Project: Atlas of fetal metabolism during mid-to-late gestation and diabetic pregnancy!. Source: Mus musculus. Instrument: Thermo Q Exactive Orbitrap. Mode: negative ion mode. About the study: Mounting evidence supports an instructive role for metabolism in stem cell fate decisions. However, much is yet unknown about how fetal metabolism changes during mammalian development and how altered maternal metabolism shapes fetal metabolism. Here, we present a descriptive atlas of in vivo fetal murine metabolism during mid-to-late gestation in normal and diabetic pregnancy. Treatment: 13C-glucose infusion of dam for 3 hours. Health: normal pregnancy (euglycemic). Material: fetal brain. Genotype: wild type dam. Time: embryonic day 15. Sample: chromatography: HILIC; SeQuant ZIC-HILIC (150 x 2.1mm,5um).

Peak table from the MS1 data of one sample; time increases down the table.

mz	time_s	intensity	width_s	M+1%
896.597	92	1.2e5	33	49
90.952	92	1.1e5	26	-
547.424	92	9.5e4	21	-
227.155	92	9.5e4	15	-
248.079	92	9.3e4	24	-
546.942	92	8.9e4	24	-
449.251	92	8.9e4	12	-
307.264	92	7.9e4	21	-
295.227	92	7.8e4	18	-
421.225	92	7.8e4	24	-
269.089	92	7.3e4	12	-
362.236	92	7.2e4	24	-
428.206	92	7.0e4	18	-
84.947	92	6.6e4	24	-
485.213	92	6.5e4	24	-
483.274	92	6.0e4	15	-
223.027	92	5.6e4	39	-
555.271	92	5.4e4	18	-
91.063	92	5.0e4	29	-
826.559	92	4.7e4	18	-
241.056	92	4.2e4	21	-
738.491	95	2.4e5	27	-
283.213	95	2.4e5	21	-
271.227	95	2.3e5	21	-
299.258	95	2.1e5	21	-
280.213	95	2.0e5	21	-
283.138	95	1.9e5	30	22
324.253	95	1.9e5	29	-
336.326	95	1.7e5	29	-
298.238	95	1.7e5	24	-
864.537	95	1.7e5	30	46
511.148	95	1.7e5	18	-
280.139	95	1.6e5	30	-
280.277	95	1.6e5	24	-
433.154	95	1.6e5	24	-
326.269	95	1.3e5	26	-
270.207	95	1.3e5	18	-
277.216	95	1.1e5	18	-
285.222	95	1.1e5	21	-
311.222	95	1.1e5	18	-
269.131	95	9.9e4	18	-
241.180	95	9.7e4	12	-
309.173	95	9.5e4	24	-
895.587	95	9.2e4	39	-
255.206	95	8.9e4	12	-
342.247	95	8.8e4	29	-
225.185	95	8.5e4	27	-
448.897	95	8.4e4	18	80
854.589	95	8.4e4	21	-
283.191	95	8.4e4	24	-
70.816	95	8.2e4	26	-
239.201	95	8.0e4	15	-
671.455	95	7.9e4	21	-
255.195	95	7.7e4	12	-
804.574	95	7.6e4	38	-
259.246	95	7.3e4	27	-
88.060	95	7.2e4	35	-
463.165	95	6.2e4	12	-
760.486	95	5.7e4	26	-
357.279	95	5.4e4	15	-
828.574	95	5.0e4	38	-
340.248	95	5.0e4	24	-
291.124	95	4.8e4	24	-
341.178	95	4.1e4	23	-
269.139	98	2.3e5	15	-
385.165	98	2.1e5	21	28
292.227	98	2.1e5	24	-
283.392	98	1.8e5	9	-
412.188	98	1.7e5	21	-
296.258	98	1.7e5	27	-
524.298	98	1.4e5	21	-
253.144	98	1.4e5	15	-
763.559	98	1.3e5	27	-
619.287	98	1.0e5	18	-
356.280	98	9.6e4	21	-
294.243	98	8.9e4	18	-
313.237	98	8.6e4	15	-
197.153	98	7.7e4	24	-
91.287	98	7.5e4	12	-
373.259	98	7.2e4	23	-
70.066	98	7.1e4	24	-
243.196	98	6.4e4	15	-
285.206	98	5.5e4	24	-
528.308	98	5.5e4	18	-
183.138	98	5.4e4	15	-
249.149	98	4.8e4	45	-
240.058	98	4.6e4	26	-
345.129	98	4.3e4	18	-
239.128	98	4.2e4	18	-
94.067	98	3.9e4	26	-
280.387	102	1.9e5	23	-
265.107	102	1.8e5	21	-
401.159	102	1.6e5	21	-
599.319	102	1.4e5	24	-
226.217	102	1.4e5	21	-
211.133	102	1.1e5	24	-
806.589	102	8.6e4	35	-
462.298	102	8.2e4	27	-
213.149	102	8.2e4	18	-
720.896	102	8.1e4	24	77
169.122	102	6.4e4	33	-
198.185	102	4.4e4	15	-
215.164	102	3.9e4	12	-
628.324	102	3.7e4	15	-
524.276	105	2.3e5	24	-
155.106	105	2.2e5	18	-
478.292	105	1.9e5	24	33
436.282	105	1.8e5	24	27
310.238	105	1.7e5	24	-
464.314	105	9.6e4	24	-
199.133	105	9.1e4	24	-
270.116	105	8.1e4	12	-
326.233	105	6.3e4	21	-
402.293	105	5.7e4	24	-
769.530	105	5.6e4	36	-
800.561	105	5.6e4	15	-
166.039	105	5.4e4	12	-
437.266	105	5.1e4	18	-
241.144	105	4.7e4	30	-
460.327	105	4.6e4	15	-
163.111	105	4.0e4	15	-
761.544	105	3.7e4	18	-
580.324	108	1.6e5	21	-
141.091	108	1.4e5	15	-
409.235	108	1.3e5	21	-
343.190	108	1.2e5	18	-
185.117	108	1.1e5	21	-
242.175	108	1.1e5	12	-
465.143	108	6.2e4	15	-
540.329	108	5.7e4	15	-
243.159	108	5.3e4	21	-
227.128	108	5.1e4	21	-
450.262	108	4.8e4	15	-
554.307	110	1.9e5	24	29
604.324	110	1.3e5	24	-
170.117	110	1.1e5	24	-
232.068	110	1.1e5	12	-
257.139	110	6.5e4	21	-
99.044	110	5.3e4	18	-
435.250	110	4.8e4	15	-
200.092	110	4.8e4	21	-
155.070	110	4.1e4	24	-
201.148	110	4.1e4	21	-
182.947	110	2.6e4	203	-
227.176	113	2.2e5	15	-
528.292	113	1.4e5	18	-
182.987	113	9.3e4	61	-
345.206	113	8.8e4	15	-
187.133	113	7.7e4	24	-
341.280	113	5.0e4	27	-
241.107	113	4.9e4	12	-
415.139	113	4.5e4	18	-
197.081	113	3.2e4	24	-
111.044	113	3.1e4	18	-
156.102	113	2.8e4	25	-
171.101	116	1.9e5	21	-
188.038	116	1.2e5	9	-
313.119	116	9.4e4	12	-
213.160	116	8.7e4	12	-
145.122	116	7.8e4	18	-
127.075	116	7.6e4	18	-
164.977	116	7.3e4	12	-
218.048	116	7.3e4	12	-
145.086	116	6.4e4	12	-
213.112	116	5.9e4	18	-
213.076	116	4.1e4	43	-
172.097	119	2.3e5	9	-
183.101	119	1.9e5	15	-
173.117	119	1.7e5	18	-
159.065	119	1.4e5	9	-
172.133	119	1.2e5	9	-
163.015	119	1.1e5	9	-
201.112	119	9.8e4	18	-
187.096	119	8.6e4	21	-
189.112	119	8.6e4	15	-
378.240	119	8.5e4	9	-
903.461	119	8.4e4	15	62
185.081	119	8.2e4	37	-
152.070	119	7.7e4	21	-
173.081	119	7.3e4	31	-
169.086	119	7.3e4	27	-
233.102	119	6.0e4	12	-
215.091	119	5.5e4	38	-
227.092	119	4.3e4	31	-
217.107	119	2.9e4	67	-
243.087	119	2.6e4	61	-
199.006	122	2.1e5	16	-
165.054	122	2.1e5	19	-
390.108	122	1.3e5	13	-
299.113	122	6.7e4	19	-
226.108	122	6.3e4	18	-
508.170	122	5.0e4	16	-
188.092	126	2.3e5	35	-
220.064	126	2.1e5	22	-
158.081	126	1.8e5	42	-
145.049	126	1.1e5	54	-
183.027	126	1.0e5	22	-
182.954	126	9.3e4	31	-
140.070	126	8.2e4	61	-
191.102	126	6.1e4	29	-
